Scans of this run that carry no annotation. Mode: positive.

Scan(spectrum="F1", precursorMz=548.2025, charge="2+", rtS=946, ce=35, mz=[163.0168,177.0855,191.1369,200.1013,230.1254,277.1961,284.1459,296.6037,303.1104,323.5903,340.0101,345.0312,350.9336,362.0542,431.3965,461.1649,471.5332,487.7448], height=[17,23,100,61,29,49,34,42,20,42,29,47,30,79,79,70,32,43])

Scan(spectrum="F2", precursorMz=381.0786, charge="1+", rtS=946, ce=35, mz=[201.0437,219.1005,236.7865,247.0378,290.9587,319.3025,335.3800,337.2607,345.0092,350.1110,363.0128], height=[63,63,5,10,16,8,5,12,21,4,100])

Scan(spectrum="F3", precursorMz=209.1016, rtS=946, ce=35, mz=[133.0214,145.0334,162.9121,167.0576,168.0476,173.1154,181.0943,190.9176,193.0484,194.0072], height=[4,4,100,8,8,4,11,43,5,4])

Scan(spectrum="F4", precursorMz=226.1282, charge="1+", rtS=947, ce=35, mz=[162.8835,180.0343,208.1955,208.8423], height=[14,7,18,100])

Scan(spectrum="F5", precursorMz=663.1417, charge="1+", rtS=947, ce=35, mz=[437.1431,455.0984], height=[9,100])

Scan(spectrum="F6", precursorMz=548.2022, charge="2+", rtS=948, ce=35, mz=[227.2344,272.1902,281.6611,297.4188,298.3752,298.9804,345.4152,357.3411,362.7138,376.6873,410.5530,414.1648,419.3915,441.4459,444.2000,457.4761,471.3203,530.0323], height=[14,88,15,100,34,57,14,15,39,48,25,22,30,24,36,23,42,36])

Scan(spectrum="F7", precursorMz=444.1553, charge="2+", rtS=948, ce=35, mz=[235.9819,340.0067,471.0814], height=[4,100,7])

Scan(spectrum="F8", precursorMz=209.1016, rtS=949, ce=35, mz=[144.9300,147.1195,149.0868,163.0107,165.0320,167.1102,167.9755,177.0272,181.0863,191.1247,193.0669], height=[5,4,8,100,5,7,12,13,15,34,5])

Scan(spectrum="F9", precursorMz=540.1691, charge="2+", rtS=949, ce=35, mz=[169.9093,249.5121,331.6277,333.7917,354.7617,378.1412,388.0792,390.8897,392.1016,399.2814,406.3842,422.8909,442.1313,447.7253,466.1822,487.2242,521.9611,614.2869], height=[18,34,28,19,100,53,25,21,26,48,63,33,34,17,19,17,93,17])

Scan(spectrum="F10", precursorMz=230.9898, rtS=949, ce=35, mz=[86.0230,113.9914,133.1438,134.8729,140.9546,142.9393,145.0496,147.1673,168.2106,168.8765,183.9608,185.0520,203.0631,213.0174], height=[6,27,7,20,6,15,9,5,21,9,13,92,25,100])

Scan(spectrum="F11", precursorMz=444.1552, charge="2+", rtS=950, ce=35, mz=[236.0786,339.9905,471.1245], height=[5,100,7])

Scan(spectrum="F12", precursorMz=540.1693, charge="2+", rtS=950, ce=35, mz=[231.1190,289.1482,331.0667,332.1589,362.0206,375.9356,377.9047,383.8307,406.0057,424.0872,441.8401,449.9233,491.6924,499.1076,510.0942,534.6321,662.6370,737.3438], height=[19,28,17,58,13,12,31,13,68,17,100,42,18,26,14,48,21,18])

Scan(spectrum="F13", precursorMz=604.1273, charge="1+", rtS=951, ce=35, mz=[205.1838,365.8122,377.1837,395.0309,395.9772,424.3770,427.2130,441.1056,469.2250,469.9262,471.3126,490.1086,491.3600,544.2838,545.5750,556.8843,567.9732,585.2399], height=[11,17,9,45,100,13,10,38,18,9,6,21,8,26,7,14,8,25])

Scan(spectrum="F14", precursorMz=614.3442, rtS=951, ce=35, mz=[261.1059,271.0510,272.0656,307.1468,388.3989,392.1440,405.1475,406.0275,421.9767,434.9631,439.2453,452.2321,460.8025,482.2240,484.0742,567.6984,596.1404,597.1510], height=[29,37,22,20,35,42,84,70,67,19,30,54,29,25,30,32,100,30])

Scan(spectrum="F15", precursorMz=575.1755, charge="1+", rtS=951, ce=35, mz=[260.7525,307.2711,345.1903,349.2563,365.1145,366.0386,367.0981,383.2202,412.3336,438.8947,445.1774,455.0412,471.2319,477.1461,515.0223,538.9049,556.2040,557.1555], height=[6,6,7,7,18,48,100,15,5,5,5,5,11,15,6,7,5,20])

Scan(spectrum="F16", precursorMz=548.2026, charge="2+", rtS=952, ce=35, mz=[276.2091,296.2357,297.3508,301.0406,339.9300,340.7013,357.0573,373.2970,413.8986,444.2627,450.0259,450.9268,466.9089,479.1284,499.1301,504.1876,529.1752,531.3165], height=[11,12,13,14,100,9,28,25,12,52,9,11,13,30,28,15,16,32])

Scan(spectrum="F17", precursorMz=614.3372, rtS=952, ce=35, mz=[271.3010,272.0228,312.9232,362.0098,387.7858,405.7402,406.3951,416.1849,422.8960,437.9464,443.1552,465.4886,485.3192,516.1309,524.2208,573.2123,582.7261,596.7823], height=[29,56,42,85,11,14,82,46,17,12,22,29,32,52,10,58,44,100])

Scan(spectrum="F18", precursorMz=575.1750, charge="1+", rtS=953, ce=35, mz=[307.1713,365.1481,366.0933,367.1572,377.1733,381.8342,382.9437,384.2582,399.0442,413.1021,471.1184,529.5129,539.3740,557.1658], height=[7,16,25,100,5,5,14,6,13,5,25,8,4,9])

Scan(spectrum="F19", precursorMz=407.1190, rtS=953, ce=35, mz=[198.9710,245.0450,303.0188,326.1063,340.0624], height=[8,5,100,13,5])

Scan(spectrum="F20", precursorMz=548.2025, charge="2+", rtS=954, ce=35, mz=[233.2685,297.0368,339.8979,362.0045,372.8309,375.0431,383.1953,402.2548,414.9921,417.6041,442.6545,444.1038,445.2017,460.8766,512.3151,516.6991,530.8751,531.6024], height=[12,40,100,85,8,12,26,14,62,21,23,56,23,59,14,23,60,87])

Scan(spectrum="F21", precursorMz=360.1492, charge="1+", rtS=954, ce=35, mz=[162.8241,179.9894,198.0303,288.9658,306.2559,306.9242,323.9557,324.9250,341.7872,342.8219], height=[6,4,7,16,5,8,5,100,8,64])

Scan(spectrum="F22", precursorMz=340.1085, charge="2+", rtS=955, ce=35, mz=[144.9040,162.8536,192.0710,208.8561,213.0196,235.9471,294.1276,296.1071,316.9426,365.0825,424.9433,471.0760], height=[16,28,5,14,19,100,6,10,52,5,40,99])

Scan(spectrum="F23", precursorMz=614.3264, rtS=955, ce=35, mz=[307.1380,356.3909,390.1403,392.2344,406.0688,411.1829,421.1447,431.9863,437.2794,438.3499,459.1367,479.7794,480.9048,485.3859,516.9328,541.3229,548.0614,567.8273], height=[15,38,22,23,100,22,23,18,15,33,13,66,25,22,39,77,27,17])

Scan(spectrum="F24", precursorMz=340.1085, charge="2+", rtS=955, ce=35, mz=[144.9780,162.8197,191.8175,208.7675,213.0913,236.0511,296.1196,317.0777,364.8827,424.9939,426.1215,471.1132,472.0999], height=[13,27,5,14,16,100,9,52,4,33,8,77,14])

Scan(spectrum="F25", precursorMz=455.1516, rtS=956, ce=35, mz=[349.1423,393.0979,419.1310,437.0434], height=[15,6,11,100])

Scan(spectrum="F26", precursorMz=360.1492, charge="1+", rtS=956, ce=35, mz=[127.0101,162.9734,180.1207,198.0938,258.8908,289.1069,306.9665,324.3184,324.9319,341.2668,342.1172,342.9101], height=[5,6,9,7,5,13,15,37,100,5,9,83])

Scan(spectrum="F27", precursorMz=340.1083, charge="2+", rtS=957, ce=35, mz=[144.9182,162.9455,192.0693,208.9522,213.0150,235.9931,295.9461,316.9500,425.0651,471.2248], height=[14,28,4,13,14,100,14,51,42,89])

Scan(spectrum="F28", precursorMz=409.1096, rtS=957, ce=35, mz=[247.1276,261.0096,275.1216,304.0676,304.9291,318.9312,320.8983,344.9690,347.1856,363.0873,373.0476,390.9595], height=[5,8,6,11,15,9,4,7,6,20,9,100])

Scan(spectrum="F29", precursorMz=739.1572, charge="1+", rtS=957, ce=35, mz=[368.1170,379.3890,487.1753,547.3379,549.4013,573.2559,604.8886,622.4974,663.4653,678.9835,701.0859,722.0729], height=[26,13,85,25,41,14,20,59,15,100,10,43])

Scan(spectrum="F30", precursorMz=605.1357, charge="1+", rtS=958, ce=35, mz=[397.0495,471.0957], height=[100,6])

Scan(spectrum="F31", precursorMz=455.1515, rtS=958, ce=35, mz=[349.1531,393.0164,419.0854,437.0696], height=[13,6,11,100])

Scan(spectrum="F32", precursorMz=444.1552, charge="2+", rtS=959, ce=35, mz=[340.0788,471.1861], height=[100,5])

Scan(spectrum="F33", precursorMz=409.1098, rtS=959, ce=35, mz=[261.0748,304.1816,304.9067,319.0750,320.8674,344.7328,349.2051,363.0403,391.0356], height=[13,22,6,7,8,5,4,25,100])

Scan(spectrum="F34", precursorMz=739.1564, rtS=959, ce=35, mz=[295.1073,326.9015,352.8911,396.8558,414.7387,486.7358,489.2597,530.8942,534.9748,559.2173,576.9594,603.1751,636.9969,641.3154,663.6255,668.0866,706.9246,721.3657], height=[14,32,21,17,32,25,44,38,16,30,19,32,17,44,35,100,29,34])

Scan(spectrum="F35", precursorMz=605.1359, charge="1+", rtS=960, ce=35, mz=[397.0822,471.2686], height=[100,7])

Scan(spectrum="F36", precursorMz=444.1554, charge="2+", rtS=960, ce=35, mz=[340.0846], height=[100])

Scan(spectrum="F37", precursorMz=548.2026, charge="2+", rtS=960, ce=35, mz=[209.2092,236.0819,322.8905,333.0734,339.1839,340.3159,341.3481,362.9801,369.0341,373.3102,386.9320,412.5601,415.1187,424.9416,444.4754,472.1238,502.6254,532.0602], height=[14,6,9,8,13,100,10,19,8,12,18,17,32,21,79,17,11,18])

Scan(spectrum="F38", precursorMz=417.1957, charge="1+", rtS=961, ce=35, mz=[151.9990,286.0279,296.2868,303.2973,313.2445,314.1787,324.7784,332.2877,337.2676,351.1027,356.2558,371.9459,372.8790,374.2094,386.4054,394.3997,395.1865,400.0880], height=[6,15,11,8,8,21,9,8,8,25,56,11,6,91,11,8,7,100])

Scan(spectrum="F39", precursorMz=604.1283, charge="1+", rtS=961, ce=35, mz=[356.0103,395.1314,396.0778,441.0325,458.3196,488.5846,508.1500,530.1097,531.2962,542.3312,543.8344,559.3184,560.5179,571.5452], height=[12,100,41,29,6,7,12,33,21,41,5,12,8,43])

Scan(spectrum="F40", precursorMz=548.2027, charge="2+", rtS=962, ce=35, mz=[297.8466,298.5482,327.0854,340.8875,341.8831,350.9929,363.1041,386.6406,415.0339,417.2700,444.4664,461.3952,471.4963,484.3970,502.9781,507.5892,513.0190,531.0862], height=[13,7,7,100,7,7,6,10,35,11,62,8,8,30,19,7,8,6])

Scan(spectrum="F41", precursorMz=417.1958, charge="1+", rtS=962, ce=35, mz=[133.8234,151.9376,169.9601,210.1107,314.0929,319.7620,332.3094,337.0693,338.1090,351.2171,354.4008,356.2068,371.9989,374.2278,377.0235,395.3928,400.0774,400.9422], height=[12,11,15,10,31,14,28,11,28,21,11,63,16,100,15,10,98,17])

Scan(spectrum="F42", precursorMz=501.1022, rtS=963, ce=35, mz=[244.7603,246.9779,293.0963,306.9890,308.8956,321.0153,325.0691,339.3702,365.3405,366.9666,397.1157,424.0169,447.7032,455.1003,482.8780], height=[5,8,96,4,4,32,8,6,24,100,7,5,6,14,22])

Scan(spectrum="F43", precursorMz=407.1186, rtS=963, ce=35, mz=[245.0161,303.0064,326.0669,389.0175], height=[5,100,19,5])

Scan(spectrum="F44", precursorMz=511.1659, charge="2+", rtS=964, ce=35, mz=[225.0406,228.0699,249.1341,254.9281,302.9717,319.2479,321.2145,330.6700,349.4462,377.0073,378.0876,399.2933,405.7498,413.1967,449.2370,493.0815,493.9596,501.9512], height=[25,29,20,39,44,20,21,27,23,29,38,38,42,58,39,100,36,60])

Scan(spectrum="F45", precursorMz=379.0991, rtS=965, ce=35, mz=[180.9358,231.1133,235.0486,243.0089,244.8503,262.9731,273.0572,277.1375,289.0431,291.0280,301.1271,313.1864,318.7346,323.1214,330.8911,333.1314,350.8601,361.0807], height=[25,7,5,10,5,16,6,30,28,10,18,28,6,5,5,19,7,100])

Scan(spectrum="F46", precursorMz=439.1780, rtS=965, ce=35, mz=[231.0644,333.1218,379.1003,393.0518,421.0259], height=[100,5,10,6,20])

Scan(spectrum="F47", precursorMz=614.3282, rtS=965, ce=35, mz=[287.2079,307.0279,330.1022,348.2354,362.1359,387.9583,405.0168,433.9916,435.8199,448.1180,451.6874,480.3480,517.3760,538.9739,553.1050,567.9280,596.1464,597.0024], height=[22,17,21,100,33,36,93,20,32,33,24,75,23,44,31,53,28,30])

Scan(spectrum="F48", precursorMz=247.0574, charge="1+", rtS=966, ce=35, mz=[86.0603,129.1397,157.1633,170.9864,172.8985,175.1254,187.0470,199.0080,201.0856,205.7825,229.1471,232.0202], height=[85,4,5,8,8,8,11,4,35,14,100,13])

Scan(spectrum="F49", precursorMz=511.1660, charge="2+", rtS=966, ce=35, mz=[218.5663,302.1392,303.0444,311.1522,340.1407,349.3002,362.1982,377.1463,395.1678,407.1999,413.0558,423.9380,431.3176,444.1323,451.3673,467.1237,474.9985,493.3954], height=[21,38,19,69,43,41,50,100,35,88,84,23,23,38,22,19,64,87])

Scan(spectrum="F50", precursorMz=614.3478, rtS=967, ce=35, mz=[270.9784,341.4177,356.3593,405.0540,438.0594,443.2080,462.2653,479.2109,479.9535,486.0844,492.9681,516.3304,525.8393,537.7520,552.0461,554.7946,570.0025,596.1323], height=[35,34,34,18,55,34,48,26,100,43,30,49,20,38,14,33,11,42])

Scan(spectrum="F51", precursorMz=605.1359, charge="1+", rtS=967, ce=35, mz=[397.0955,398.0636], height=[100,26])

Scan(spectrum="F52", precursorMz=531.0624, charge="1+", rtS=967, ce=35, mz=[277.0758,306.9310,336.8713,369.0859,397.0947], height=[9,15,5,11,100])

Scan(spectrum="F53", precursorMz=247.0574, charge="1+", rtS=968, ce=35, mz=[86.0567,125.1685,170.9399,174.8910,186.8923,187.7914,201.0172,228.1790,229.1249,232.0858,237.9710], height=[58,5,6,5,14,8,35,4,100,11,6])

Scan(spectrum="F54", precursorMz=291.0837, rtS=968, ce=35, mz=[171.1431,227.0666,228.9925,230.9464,245.0258,254.8771,273.0822], height=[8,4,21,12,8,10,100])

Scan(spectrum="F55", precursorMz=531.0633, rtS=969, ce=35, mz=[276.9509,306.8678,368.9742,397.0120], height=[12,9,8,100])

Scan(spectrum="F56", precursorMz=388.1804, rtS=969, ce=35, mz=[144.9359,162.9095,207.7635,208.8969,226.1508,289.1135,324.9196,367.9869,371.2125], height=[7,29,7,100,9,6,81,12,5])

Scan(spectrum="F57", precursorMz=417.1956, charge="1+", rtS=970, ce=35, mz=[185.0760,190.9680,235.2357,282.2382,302.2460,306.7656,310.8317,312.9998,325.1270,327.0821,356.7301,358.0973,371.2301,375.8196,387.0175,394.0054,396.9621,399.1186], height=[12,12,12,17,21,11,18,93,22,19,43,10,38,22,20,26,14,100])

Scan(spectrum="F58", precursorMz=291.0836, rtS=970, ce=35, mz=[154.9701,171.0800,174.9629,188.0228,189.0340,201.0134,203.0521,216.2364,219.0459,228.8974,230.9439,245.0929,249.0707,254.8577,272.1731,273.0264,281.9716], height=[7,4,6,4,4,11,9,5,9,20,5,43,5,10,16,100,6])

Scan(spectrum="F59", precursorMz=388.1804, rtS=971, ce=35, mz=[144.9782,162.9866,208.2456,208.8736,225.8232,324.3256,325.0447,367.9173,370.2421,371.0058], height=[8,30,18,100,6,5,69,16,40,16])

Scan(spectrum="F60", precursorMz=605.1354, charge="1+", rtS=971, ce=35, mz=[397.0694,398.1443], height=[100,23])

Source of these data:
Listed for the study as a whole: Petroselinum crispum, blank sample
Acquired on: LTQ-FT (Thermo Fisher Scientific)
Run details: cultivar: Paramount; organism: Petroselinum crispum; treatment: cultivation shelf grown; tissue: shoot
Project: LC-MS analysis of parsley
